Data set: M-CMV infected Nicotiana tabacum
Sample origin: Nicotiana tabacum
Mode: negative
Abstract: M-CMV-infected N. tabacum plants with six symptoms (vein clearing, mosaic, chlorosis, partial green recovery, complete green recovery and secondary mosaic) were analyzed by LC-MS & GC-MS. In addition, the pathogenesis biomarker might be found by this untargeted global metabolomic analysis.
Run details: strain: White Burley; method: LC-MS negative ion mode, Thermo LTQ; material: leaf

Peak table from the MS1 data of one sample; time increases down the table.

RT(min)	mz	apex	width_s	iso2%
1.60	176.0	1.3e3	27	-
1.60	323.3	7.8e2	2	-
1.61	421.2	2.7e3	3	-
1.61	416.7	1.3e3	2	-
1.62	380.2	1.5e3	2	-
1.62	290.2	1.4e3	3	-
1.62	279.2	8.7e2	5	-
1.62	549.0	6.2e2	2	-
1.63	666.3	2.6e3	3	9
1.63	86.3	1.8e3	8	-
1.63	325.2	1.6e3	2	-
1.64	229.1	1.9e3	3	-
1.64	263.1	1.9e3	3	-
1.64	281.2	1.3e3	3	-
1.64	110.2	8.2e2	11	-
1.64	337.1	7.5e2	4	-
1.64	298.2	7.4e2	2	-
1.65	132.2	3.3e3	18	-
1.66	421.2	8.8e2	2	-
1.66	356.1	8.2e2	4	-
1.66	419.2	6.7e2	2	-
1.66	388.8	5.7e2	5	-
1.67	309.1	4.1e3	2	-
1.67	154.1	1.7e3	2	-
1.67	266.1	1.5e3	3	-
1.67	351.1	1.1e3	2	-
1.67	377.1	9.0e2	2	-
1.67	267.1	8.9e2	2	-
1.67	317.3	7.3e2	6	-
1.67	391.2	5.7e2	4	-
1.68	90.3	2.5e3	10	-
1.68	96.3	1.8e3	4	-
1.68	228.1	1.3e3	2	-
1.68	989.0	6.0e2	2	-
1.69	430.2	3.7e3	3	-
1.69	300.3	7.2e2	4	-
1.70	369.1	3.6e3	2	8
1.70	301.0	3.6e3	2	-
1.70	384.1	2.0e3	2	-
1.70	434.3	8.0e2	3	-
1.70	304.2	7.3e2	4	-
1.70	367.1	2.8e3	2	-
1.70	392.9	1.8e3	3	-
1.70	529.2	1.0e3	2	-
1.71	393.2	2.2e3	3	-
1.71	354.9	2.1e3	3	-
1.71	251.1	2.0e3	2	-
1.71	261.0	1.0e3	4	-
1.71	352.2	8.9e2	3	-
1.71	272.1	7.2e2	5	-
1.71	419.2	7.1e2	5	-
1.71	366.2	5.4e2	4	-
1.72	201.1	2.6e3	2	-
1.72	351.1	1.7e3	2	-
1.72	160.2	1.1e3	18	-
1.72	389.2	5.1e2	5	-
1.72	350.4	5.0e2	4	-
1.73	246.1	1.1e3	2	-
1.73	666.4	7.8e2	3	-
1.73	357.0	5.1e2	3	-
1.74	301.1	3.6e3	2	-
1.74	230.9	3.3e3	2	-
1.74	217.1	1.7e3	2	-
1.74	429.1	1.4e3	2	-
1.74	192.2	1.2e3	9	-
1.75	657.3	8.5e2	2	-
1.75	425.3	7.0e2	3	-
1.75	435.2	7.7e2	3	-
1.75	402.8	7.4e2	4	-
1.75	515.2	5.7e2	2	-
1.76	385.1	1.2e3	2	-
1.76	337.2	9.2e2	3	-
1.76	338.3	5.5e2	3	-
1.77	263.1	3.6e3	4	-
1.77	343.1	2.5e3	2	-
1.77	339.2	1.5e3	2	-
1.77	447.4	8.7e2	8	-
1.77	340.3	6.3e2	4	-
1.77	317.8	5.9e2	4	-
1.77	326.1	5.0e2	5	-
1.78	292.6	1.0e3	6	-
1.79	236.2	1.0e3	4	-
1.79	335.1	9.1e2	2	-
1.79	369.3	5.1e2	2	-
1.80	306.5	1.2e3	3	-
1.80	370.3	5.8e2	2	-
1.80	317.2	3.4e3	1	-
1.80	314.0	1.2e3	2	-
1.80	262.2	9.4e2	2	-
1.80	316.5	6.3e2	6	-
1.80	361.2	6.1e2	2	-
1.81	250.4	2.3e3	11	-
1.81	291.1	6.6e2	3	-
1.82	287.0	2.0e3	2	-
1.82	572.1	7.9e2	2	-
1.82	292.1	5.6e2	4	-
1.83	220.3	8.5e2	4	-
1.83	160.2	8.5e2	4	-
1.83	403.0	6.9e2	2	-
1.83	278.3	5.8e2	4	-
